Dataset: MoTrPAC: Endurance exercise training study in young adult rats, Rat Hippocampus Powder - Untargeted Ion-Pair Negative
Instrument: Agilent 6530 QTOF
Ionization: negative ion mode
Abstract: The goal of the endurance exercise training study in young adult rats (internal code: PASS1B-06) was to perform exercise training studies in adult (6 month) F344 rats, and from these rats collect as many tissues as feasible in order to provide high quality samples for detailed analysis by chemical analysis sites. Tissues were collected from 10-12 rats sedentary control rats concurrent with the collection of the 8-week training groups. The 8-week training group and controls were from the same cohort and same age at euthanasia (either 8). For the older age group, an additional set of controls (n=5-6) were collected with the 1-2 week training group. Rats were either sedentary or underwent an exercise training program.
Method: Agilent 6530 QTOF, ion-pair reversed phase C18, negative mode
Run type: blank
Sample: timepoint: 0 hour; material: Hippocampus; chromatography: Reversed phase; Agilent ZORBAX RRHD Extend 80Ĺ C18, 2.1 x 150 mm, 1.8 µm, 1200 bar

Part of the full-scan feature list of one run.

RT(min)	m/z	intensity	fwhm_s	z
12.15	483.960	1.3e3	21	-
12.15	428.946	1.2e3	10	-
12.15	416.980	1.2e3	6	-
12.15	747.966	1.1e3	12	-
12.15	614.985	9.9e2	5	-
12.15	785.010	9.3e2	6	-
12.15	477.948	9.1e2	23	-
12.15	668.937	7.7e2	9	-
12.16	377.966	1.4e3	8	-
12.16	583.961	1.4e3	12	-
12.16	474.969	1.2e3	7	-
12.16	586.936	1.1e3	7	-
12.16	626.951	1.1e3	7	-
12.16	622.976	9.4e2	10	-
12.16	656.976	9.0e2	5	-
12.16	638.975	8.9e2	7	-
12.16	491.041	7.0e2	11	-
12.18	395.883	1.3e3	6	-
12.18	398.983	1.0e3	23	-
12.18	419.955	7.0e2	5	-
12.20	222.952	1.3e3	15	-
12.20	559.950	1.1e3	6	-
12.21	635.940	7.8e2	10	-
12.21	382.012	7.8e2	10	-
12.21	504.932	7.6e2	7	-
12.23	424.050	1.3e3	9	-
12.23	119.035	1.1e3	23	-
12.23	480.990	1.1e3	11	-
12.23	577.030	8.5e2	8	-
12.23	245.896	8.0e2	15	-
12.25	389.240	2.0e3	9	-
12.25	480.985	1.4e3	30	-
12.25	383.292	9.2e2	11	-
12.26	650.814	1.2e3	15	-
12.26	327.119	7.8e2	5	-
12.26	212.995	7.1e2	10	-
12.26	519.937	7.0e2	7	-
12.28	427.354	1.5e3	7	1
12.28	486.935	7.2e2	8	-
12.30	541.009	8.8e2	10	-
12.30	541.197	8.0e2	21	-
12.30	523.020	7.4e2	13	-
12.31	143.991	1.8e3	15	-
12.31	276.992	1.7e3	11	-
12.31	380.280	1.4e3	11	-
12.31	527.181	1.1e3	7	-
12.31	562.994	1.0e3	15	-
12.31	386.230	8.7e2	8	-
12.33	262.976	1.1e3	7	-
12.33	1160.679	9.4e2	41	-
12.35	531.018	7.5e2	16	-
12.36	408.057	1.9e3	5	-
12.36	513.993	1.6e3	5	-
12.36	308.148	1.5e3	4	-
12.36	484.376	9.6e2	6	-
12.38	311.121	1.5e3	4	-
12.38	343.261	1.3e3	19	-
12.38	820.770	1.1e3	16	-
12.38	210.150	1.0e3	11	-
12.38	735.793	1.0e3	24	-
12.38	905.746	9.8e2	14	-
12.38	604.980	7.5e2	6	-
12.39	63.993	1.6e3	7	-
12.41	1075.702	1.0e3	52	-
12.41	556.980	8.7e2	14	-
12.43	551.035	1.1e3	6	-
12.43	291.006	1.0e3	6	-
12.44	1094.079	1.1e3	8	-
12.46	839.149	1.5e3	4	-
12.46	308.998	9.4e2	23	-
12.46	565.961	8.8e2	36	-
12.46	1003.090	7.1e2	5	-
12.48	1179.058	1.4e3	6	-
12.48	468.960	7.5e2	11	-
12.48	615.028	7.5e2	6	-
12.49	924.124	1.5e3	9	-
12.49	1009.104	1.2e3	8	-
12.49	611.018	8.6e2	16	-
12.49	1088.067	8.3e2	5	-
12.49	754.171	7.5e2	6	-
12.53	627.027	1.2e3	15	-
12.54	577.025	8.5e2	7	-
12.56	294.983	1.4e3	6	-
12.56	553.047	9.1e2	7	-
12.56	571.026	8.0e2	21	-
12.56	559.028	7.8e2	14	-
12.56	573.036	7.7e2	8	-
12.56	565.021	7.3e2	6	-
12.56	579.036	7.2e2	7	-
12.58	589.028	8.9e2	11	-
12.58	230.987	8.4e2	8	-
12.59	605.022	8.6e2	9	-
12.59	693.036	8.5e2	19	-
12.61	513.025	9.7e2	12	-
12.61	715.034	8.1e2	9	-
12.61	373.010	7.5e2	6	-
12.63	613.017	1.1e3	17	-
12.63	635.030	9.7e2	11	-
12.63	509.019	9.4e2	8	-
12.63	820.770	9.2e2	39	-
12.64	516.965	1.0e3	7	-
12.64	455.016	9.1e2	18	-
12.64	529.035	8.8e2	17	-
12.64	521.033	7.1e2	10	-
12.64	661.026	7.1e2	12	-
12.64	677.998	7.0e2	15	-
12.66	595.024	1.2e3	12	-
12.66	377.190	1.2e3	62	-
12.66	467.019	8.3e2	9	-
12.68	484.375	1.7e3	6	1
12.68	454.051	1.2e3	7	-
12.68	503.011	1.0e3	5	-
12.68	619.048	9.3e2	10	-
12.68	539.025	7.4e2	7	-
12.68	723.018	7.3e2	7	-
12.69	990.725	9.3e2	24	-
12.69	621.035	8.6e2	9	-
12.69	685.037	8.2e2	10	-
12.71	659.031	1.2e3	17	-
12.71	555.023	1.0e3	7	-
12.71	559.952	7.9e2	25	-
12.71	791.044	7.0e2	10	-
12.73	480.994	8.3e2	6	-
12.73	414.261	7.3e2	8	-
12.74	554.007	1.1e3	34	-
12.74	495.031	1.1e3	27	-
12.74	483.319	1.0e3	4	-
12.74	307.997	9.8e2	9	-
12.74	588.020	8.1e2	6	-
12.76	669.043	1.1e3	8	-
12.76	617.024	9.1e2	6	-
12.76	725.046	7.7e2	6	-
12.76	783.084	7.6e2	13	-
12.76	499.014	7.3e2	7	-
12.76	811.999	7.1e2	11	-
12.76	773.040	7.0e2	6	-
12.78	395.153	1.5e3	10	-
12.78	352.243	8.4e2	8	-
12.78	737.037	7.3e2	9	-
12.79	463.016	1.6e3	33	-
12.79	561.038	1.4e3	7	-
12.79	753.045	1.2e3	9	-
12.79	543.029	1.1e3	14	-
12.79	343.259	1.1e3	19	-
12.79	347.011	1.1e3	17	-
12.79	787.043	1.0e3	13	-
12.79	661.024	9.8e2	6	-
12.79	731.039	9.4e2	7	-
12.79	801.070	8.7e2	7	-
12.79	679.019	8.0e2	8	-
12.79	556.026	8.0e2	11	-
12.81	533.033	1.5e3	8	-
12.81	699.029	1.4e3	12	-
12.81	573.048	1.4e3	7	-
12.81	585.031	1.2e3	9	-
12.81	541.031	1.2e3	13	-
12.81	765.038	1.2e3	18	-
12.81	603.029	1.2e3	14	-
12.81	845.038	1.1e3	11	-
12.81	497.022	9.2e2	10	-
12.81	777.053	8.8e2	7	-
12.83	425.338	1.8e3	9	-
12.83	669.028	1.7e3	18	-
12.83	607.035	1.5e3	14	-
12.83	647.037	1.5e3	13	-
12.83	541.041	1.4e3	9	-
12.83	683.031	1.2e3	13	-
12.83	487.024	1.1e3	25	-
12.83	339.301	1.1e3	38	-
12.83	507.375	1.1e3	7	-
12.83	527.038	1.1e3	14	-
12.83	689.042	1.1e3	10	-
12.83	761.041	9.6e2	8	-
12.83	757.038	9.5e2	11	-
12.83	299.005	9.1e2	9	-
12.83	763.035	8.6e2	4	-
12.84	474.235	2.0e3	5	-
12.84	557.020	1.8e3	17	-
12.84	645.023	1.6e3	16	-
12.84	581.023	1.5e3	5	1
12.84	474.980	1.5e3	27	-
12.84	709.032	1.5e3	10	-
12.84	567.018	1.5e3	13	-
12.84	326.994	1.4e3	8	-
12.84	735.043	1.4e3	17	-
12.84	636.015	1.3e3	20	-
12.84	637.044	1.3e3	13	-
12.84	509.029	1.2e3	10	-
12.84	501.029	1.2e3	13	-
12.84	513.029	1.1e3	9	-
12.84	695.023	1.1e3	7	-
12.84	793.033	1.0e3	9	-
12.84	618.019	7.6e2	12	-
12.84	692.047	7.6e2	5	-
12.86	621.040	1.6e3	17	-
12.86	721.024	1.5e3	14	-
12.86	571.037	1.3e3	13	-
12.86	629.026	1.3e3	11	-
12.86	739.045	1.3e3	7	-
12.86	455.013	1.2e3	22	-
